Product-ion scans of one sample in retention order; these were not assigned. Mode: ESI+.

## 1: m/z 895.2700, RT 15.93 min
451.1556 (44), 552.3174 (34), 600.5222 (41), 608.4104 (61), 656.5679 (64), 779.5912 (38), 788.7681 (26), 809.7733 (100), 837.5842 (51), 878.5790 (29)

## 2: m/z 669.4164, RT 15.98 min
582.5245 (59), 584.3024 (40), 585.0490 (39), 609.1790 (38), 611.3306 (100), 613.1805 (59), 633.0738 (54), 650.8636 (37), 651.6633 (46), 652.3787 (47)

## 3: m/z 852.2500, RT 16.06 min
355.0302 (34), 356.0180 (14), 357.1169 (25), 371.1533 (10), 416.2539 (12), 447.1080 (11), 602.3676 (25), 634.2795 (63), 816.5687 (42), 817.2964 (100)

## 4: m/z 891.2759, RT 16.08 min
805.8356 (79), 806.7443 (100), 817.3666 (27), 831.1901 (98), 832.4180 (47), 833.3442 (72), 847.3575 (26), 860.7004 (25), 872.5563 (36), 873.3509 (48)

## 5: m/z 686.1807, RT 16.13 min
207.0323 (9), 223.0636 (57), 225.0430 (13), 266.9990 (12), 281.0511 (66), 285.0095 (13), 299.0618 (26), 341.0176 (16), 355.0700 (100), 429.0884 (18)

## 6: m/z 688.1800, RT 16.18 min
223.0635 (87), 225.0583 (29), 281.0509 (78), 282.0511 (27), 283.0481 (47), 299.0611 (32), 355.0698 (87), 356.0698 (50), 357.0674 (100), 431.0869 (23)

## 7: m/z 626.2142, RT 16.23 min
223.0636 (40), 225.0425 (6), 266.9986 (16), 281.0509 (34), 285.0097 (19), 299.0613 (17), 341.0173 (25), 355.0697 (100), 359.0285 (14), 371.1005 (7)

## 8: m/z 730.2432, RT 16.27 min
149.0449 (10), 223.0635 (14), 266.9986 (18), 281.0511 (28), 285.0096 (18), 299.0613 (12), 341.0176 (59), 355.0699 (100), 359.0286 (26), 429.0881 (16)

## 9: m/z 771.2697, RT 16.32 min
608.9233 (53), 684.5859 (48), 686.0419 (86), 686.8499 (59), 711.3931 (92), 712.6282 (68), 729.6276 (55), 735.2913 (66), 752.8490 (100), 753.7628 (81)

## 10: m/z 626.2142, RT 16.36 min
223.0638 (38), 225.0433 (7), 266.9986 (17), 281.0510 (30), 285.0076 (19), 299.0610 (11), 341.0163 (23), 355.0700 (100), 359.0274 (7), 608.9081 (6)

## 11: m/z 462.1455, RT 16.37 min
147.0657 (9), 149.0450 (19), 150.0443 (4), 225.0467 (4), 335.9172 (4), 341.0178 (37), 342.0175 (100), 359.0303 (16), 360.0282 (48), 430.0895 (31)

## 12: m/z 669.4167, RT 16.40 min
343.8374 (2), 584.4125 (8), 595.2599 (2), 611.3708 (100), 612.2281 (5), 613.3191 (4), 651.3808 (4)

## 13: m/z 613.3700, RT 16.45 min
444.1812 (8), 445.1837 (10), 499.2386 (5), 500.2432 (47), 501.2458 (100), 556.3060 (5), 557.3088 (27), 613.3726 (3)

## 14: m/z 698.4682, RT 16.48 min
95.0856 (7), 324.9398 (7), 327.7425 (7), 372.2676 (7), 499.2407 (100), 499.4286 (7), 525.7271 (7), 527.8131 (7), 555.3030 (77), 611.3679 (26)

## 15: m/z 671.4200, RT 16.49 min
361.2456 (4), 553.3957 (5), 597.2854 (4), 611.2877 (21), 612.3782 (100), 613.5244 (20), 615.3848 (4), 635.4520 (4), 652.7542 (3), 653.5214 (3)

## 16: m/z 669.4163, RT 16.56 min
389.8628 (12), 396.6748 (4), 429.2821 (3), 569.9713 (5), 571.4364 (4), 610.1095 (4), 611.4782 (100), 613.5135 (6), 650.8191 (3), 651.7649 (5)

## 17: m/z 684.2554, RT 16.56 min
221.0841 (13), 223.0634 (12), 266.9988 (16), 281.0508 (27), 285.0091 (15), 299.0613 (11), 341.0177 (14), 355.0698 (100), 359.0284 (7), 400.9848 (6)

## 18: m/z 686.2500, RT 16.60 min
355.1485 (13), 356.1561 (9), 357.1702 (19), 371.1113 (4), 372.0741 (5), 373.1901 (8), 447.1469 (5), 594.0092 (13), 595.1442 (100), 599.6661 (7)

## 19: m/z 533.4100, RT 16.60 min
273.1751 (22), 274.2057 (24), 275.1805 (39), 292.2047 (16), 293.1679 (26), 345.2300 (30), 346.2332 (62), 347.2026 (100), 514.5155 (35), 515.4089 (66)

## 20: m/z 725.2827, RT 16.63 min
448.9389 (5), 553.4568 (17), 664.5901 (18), 665.4600 (100), 666.4894 (21), 667.3195 (10), 669.4916 (5), 689.3445 (15), 707.6763 (8), 708.5527 (6)

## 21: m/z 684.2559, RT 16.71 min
149.0447 (6), 221.0841 (12), 223.0632 (12), 266.9986 (14), 281.0506 (23), 285.0093 (16), 299.0609 (10), 341.0171 (16), 355.0699 (100), 359.0281 (7)

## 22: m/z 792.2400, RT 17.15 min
281.0220 (11), 373.1155 (12), 431.0574 (17), 447.1229 (11), 503.2167 (19), 504.1829 (20), 505.1234 (42), 742.4037 (17), 743.2437 (100), 757.2703 (32)

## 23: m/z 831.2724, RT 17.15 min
184.1165 (43), 711.5365 (100), 712.7005 (16), 730.5264 (15), 755.8860 (13), 771.4852 (40), 772.6373 (15), 788.0861 (15), 812.8663 (38), 813.5770 (39)

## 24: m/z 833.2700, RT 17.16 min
357.2652 (99), 711.7010 (88), 715.8787 (78), 756.3121 (46), 759.3312 (76), 773.6057 (49), 775.3287 (100), 776.5479 (46), 777.1676 (51), 815.7373 (100)

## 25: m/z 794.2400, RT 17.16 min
373.0489 (8), 431.0461 (10), 433.0864 (8), 447.0921 (10), 505.0682 (22), 506.0488 (15), 507.1013 (27), 743.6053 (10), 745.0448 (100), 759.2925 (26)

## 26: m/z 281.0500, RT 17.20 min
150.1283 (10), 150.9300 (13), 155.0924 (11), 197.1963 (10), 206.0852 (92), 207.0709 (100), 235.2233 (39), 263.2836 (83), 267.0956 (13), 269.0898 (14)

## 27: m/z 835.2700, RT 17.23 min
506.1072 (30), 588.4167 (56), 616.4618 (100), 750.1700 (38), 777.0363 (35), 777.6462 (43), 778.5926 (52), 816.9716 (38), 817.7932 (29), 818.6533 (38)

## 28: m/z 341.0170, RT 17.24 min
95.1299 (7), 123.1298 (9), 137.1078 (8), 267.3187 (11), 281.2411 (10), 305.1869 (11), 323.3192 (35), 324.9370 (89), 325.9305 (100), 326.9097 (11)

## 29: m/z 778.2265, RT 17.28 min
223.0632 (27), 266.9991 (18), 281.0513 (37), 285.0089 (20), 299.0618 (18), 341.0169 (43), 353.1865 (11), 355.0696 (100), 359.0270 (16), 595.4686 (12)

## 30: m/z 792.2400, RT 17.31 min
357.2172 (13), 429.1312 (22), 431.1329 (22), 447.2632 (15), 503.2112 (24), 504.2283 (19), 505.1572 (73), 742.5865 (25), 743.2339 (100), 757.2158 (55)

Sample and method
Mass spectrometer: LTQ Velos ETD
Study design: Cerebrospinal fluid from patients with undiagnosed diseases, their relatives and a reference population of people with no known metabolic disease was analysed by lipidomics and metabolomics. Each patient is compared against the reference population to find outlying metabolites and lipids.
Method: LC-MS/MS lipidomics, positive mode
Run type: pooled QC
Data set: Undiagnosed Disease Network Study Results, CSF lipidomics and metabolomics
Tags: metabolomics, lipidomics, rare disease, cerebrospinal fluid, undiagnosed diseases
